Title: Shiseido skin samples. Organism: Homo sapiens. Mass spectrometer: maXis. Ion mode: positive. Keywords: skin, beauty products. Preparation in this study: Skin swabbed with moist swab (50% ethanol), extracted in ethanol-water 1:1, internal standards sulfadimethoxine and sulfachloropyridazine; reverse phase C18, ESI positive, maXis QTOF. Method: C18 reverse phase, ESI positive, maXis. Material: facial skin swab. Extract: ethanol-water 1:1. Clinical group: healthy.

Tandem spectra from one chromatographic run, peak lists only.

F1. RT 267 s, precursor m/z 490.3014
strong (>30%): 103.0749 147.1019
medium (5-30%): 87.0470 89.0587 117.0916 131.1061 133.0858 161.1160 191.1253 227.1336

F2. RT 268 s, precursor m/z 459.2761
strong (>30%): 103.0736 123.1170 133.0853 147.0999 177.1088 189.1032 381.8052 418.8391 438.3906 459.2727

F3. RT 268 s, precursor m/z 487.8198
strong (>30%): 103.0762 117.0926 177.1129
medium (5-30%): 133.0853 161.1083 162.1225 209.0865 211.0879 309.9530 442.8381

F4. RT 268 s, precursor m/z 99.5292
strong (>30%): 88.0225
medium (5-30%): 98.0244

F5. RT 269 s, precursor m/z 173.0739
strong (>30%): 111.0783 149.0833
medium (5-30%): 156.9516

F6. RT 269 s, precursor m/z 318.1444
strong (>30%): 232.9314 301.0755
medium (5-30%): 145.0517 170.0402 191.0440 247.8987 280.2475 298.2695 301.0209 302.0871

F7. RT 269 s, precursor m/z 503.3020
strong (>30%): 89.0594 103.0768 133.0852 147.1025
medium (5-30%): 131.1070 177.1066 187.1136 219.1229 333.1884 390.8576

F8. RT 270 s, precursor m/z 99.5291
strong (>30%): 79.0164 97.0546
medium (5-30%): 97.0974

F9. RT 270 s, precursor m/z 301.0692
strong (>30%): 152.0304 210.0499 222.0280 241.0655 249.1060 266.1835 273.2199 284.2917 299.1754 299.2193

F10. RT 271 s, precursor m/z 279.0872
strong (>30%): 199.0721 201.0482 207.0490 227.0426 250.9494 251.0859 263.2016 269.8985 269.9283 277.1325

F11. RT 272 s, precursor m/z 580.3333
strong (>30%): 103.0743 117.0941 161.1199 221.1402 233.0670 478.0500 553.3195 577.8588
medium (5-30%): 280.0290 439.2045

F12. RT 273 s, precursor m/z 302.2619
strong (>30%): 266.2467
medium (5-30%): 95.0833 137.0526 183.1743 184.1792 236.2356 237.2416 255.1506 267.2430 284.2562

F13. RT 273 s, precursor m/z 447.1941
strong (>30%): 133.0631
medium (5-30%): 117.0879 153.0997 225.1316 297.1304 385.9939 398.8705 420.7133 428.8481 429.1815

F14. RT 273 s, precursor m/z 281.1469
strong (>30%): 281.1504
medium (5-30%): 147.0817 154.0737 180.0875 193.9507 197.0575 199.0821 211.0736 245.1173 251.9008

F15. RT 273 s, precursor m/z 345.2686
strong (>30%): 226.2165
medium (5-30%): 163.0737 163.1003 227.2227 227.2531 239.8563 241.8757 274.8673 310.3004 343.2019

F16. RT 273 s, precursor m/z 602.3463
strong (>30%): 602.3499
medium (5-30%): 103.0737 133.1040 298.1966 319.8634 356.8063 405.0959 599.3582 599.8801 600.3798

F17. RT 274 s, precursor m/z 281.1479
strong (>30%): 107.0472 133.0647 147.0798 158.0673 187.1069 211.0760 235.9094
medium (5-30%): 99.0423 199.9039 269.9115

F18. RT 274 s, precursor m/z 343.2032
strong (>30%): 142.0461 217.1027 226.2225 294.0050 305.0567 327.1926
medium (5-30%): 181.1508 291.1762

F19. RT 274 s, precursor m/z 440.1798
strong (>30%): 103.0742 180.9709 219.1468 286.8788 291.1936 295.1136 296.1056 323.0002 366.9534 432.1645

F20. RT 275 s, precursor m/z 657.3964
strong (>30%): 103.0746 133.0833 161.1193 177.1108 223.1538 654.4156
medium (5-30%): 266.1773 472.9703 561.7569 628.8773

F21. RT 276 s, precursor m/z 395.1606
strong (>30%): 395.1634
medium (5-30%): 95.0848 135.1169 189.0643 249.1723 327.8669 335.2199 359.1400 367.9767 369.8853

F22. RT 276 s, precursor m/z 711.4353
strong (>30%): 103.0733 133.0862 147.1007 249.0086 267.1795 472.4089 509.9369 553.3732 656.4480 681.5428

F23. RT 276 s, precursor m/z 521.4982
strong (>30%): 103.0748 147.0994 156.0834 177.1134 265.8835 310.1917 457.8430 498.4974 498.9937 507.4930

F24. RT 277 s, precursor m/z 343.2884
strong (>30%): 240.2307
medium (5-30%): 241.2349 343.2934

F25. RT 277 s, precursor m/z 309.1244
strong (>30%): 90.9788 213.9318 254.8604 259.9227 277.2196 288.9143 289.1230 289.9632 291.1942 307.1636

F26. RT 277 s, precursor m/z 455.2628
strong (>30%): 103.0691 103.0846 121.0876 158.0920 177.1048 381.8436 436.2578 452.2667 452.7829 452.8130

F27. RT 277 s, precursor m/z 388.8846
strong (>30%): 110.0267 207.0085 293.9057 310.9180 333.1650 334.8674 370.8713 371.2324 386.8838 387.2435

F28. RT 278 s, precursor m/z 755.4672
strong (>30%): 755.4727
medium (5-30%): 133.0883 177.0593 433.1543 516.7811 518.8618 522.0573 585.3590 602.7552 752.5430

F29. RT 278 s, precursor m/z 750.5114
strong (>30%): 103.0746 167.0598 240.2271 286.1148 346.1163 431.8067 472.2809 723.6299 736.8644 747.9351

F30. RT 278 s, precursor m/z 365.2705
strong (>30%): 240.2310 262.2127 307.2709
medium (5-30%): 126.0510 188.0565 262.2515 263.2171 280.9296 307.3821 308.9197
